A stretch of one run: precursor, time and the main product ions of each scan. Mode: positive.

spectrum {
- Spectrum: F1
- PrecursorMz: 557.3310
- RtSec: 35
peak_mz  Intensity
84.0846  29
127.0920  33
155.0881  26
169.1135  26
197.1088  23
197.1332  24
217.1414  22
239.1583  100
529.3364  77
530.3445  18
}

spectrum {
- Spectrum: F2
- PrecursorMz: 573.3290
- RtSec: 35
peak_mz  Intensity
110.0757  55
112.0914  36
169.1133  100
178.1400  29
183.1548  37
197.1107  41
211.1511  28
217.1405  28
223.1645  32
251.1582  30
}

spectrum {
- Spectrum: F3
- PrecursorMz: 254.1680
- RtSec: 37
peak_mz  Intensity
98.0641  18
122.1015  13
125.0756  57
126.0785  4
154.0776  5
167.1226  56
168.1254  5
194.1347  3
195.1190  100
196.1198  13
}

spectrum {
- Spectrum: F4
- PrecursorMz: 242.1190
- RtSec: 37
peak_mz  Intensity
70.0714  29
80.0167  15
84.0495  20
84.0847  100
91.0608  37
96.0817  18
100.0837  18
120.0764  16
139.0913  33
152.0998  15
}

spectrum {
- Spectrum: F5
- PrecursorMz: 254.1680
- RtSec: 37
peak_mz  Intensity
70.0697  18
97.0805  6
98.0640  60
122.1019  11
125.0761  69
154.0801  10
167.1235  60
168.1259  9
195.1195  100
196.1228  9
}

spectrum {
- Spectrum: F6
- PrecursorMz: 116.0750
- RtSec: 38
peak_mz  Intensity
62.0147  2
65.0406  6
71.0720  6
77.0424  100
90.0506  5
91.0600  34
93.0734  2
102.0494  6
103.0571  38
}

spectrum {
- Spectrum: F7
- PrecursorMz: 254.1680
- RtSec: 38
peak_mz  Intensity
70.0696  29
97.0802  6
98.0639  65
99.0700  8
122.1013  20
125.0761  89
167.1240  55
168.1303  6
195.1196  100
196.1221  9
}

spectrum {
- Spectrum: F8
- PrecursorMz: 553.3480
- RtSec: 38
peak_mz  Intensity
70.0686  35
130.0549  19
147.0810  81
183.1550  45
211.1525  33
227.1083  17
229.1621  32
244.1368  100
342.1532  20
439.2079  33
}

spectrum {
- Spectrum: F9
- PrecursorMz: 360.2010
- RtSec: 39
peak_mz  Intensity
70.0690  84
84.0479  5
86.0995  12
103.0602  6
110.0742  5
116.0757  31
120.0860  100
121.0884  6
134.0984  5
217.1411  7
}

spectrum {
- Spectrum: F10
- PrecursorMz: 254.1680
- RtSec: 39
peak_mz  Intensity
70.0679  27
98.0640  66
110.0729  6
122.0998  12
125.0759  87
154.0792  12
167.1226  58
168.1218  8
195.1189  100
196.1241  9
}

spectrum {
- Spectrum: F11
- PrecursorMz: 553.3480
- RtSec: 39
peak_mz  Intensity
70.0692  38
130.0552  23
147.0812  64
183.1552  33
211.1483  25
229.1615  26
244.1365  100
342.1516  31
439.2076  50
440.2096  15
}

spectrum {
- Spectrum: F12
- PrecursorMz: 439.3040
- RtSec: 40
peak_mz  Intensity
70.0684  73
86.0999  31
98.0664  13
116.0744  42
169.1381  18
183.1549  100
184.1566  11
211.1510  29
213.1290  6
229.1631  18
}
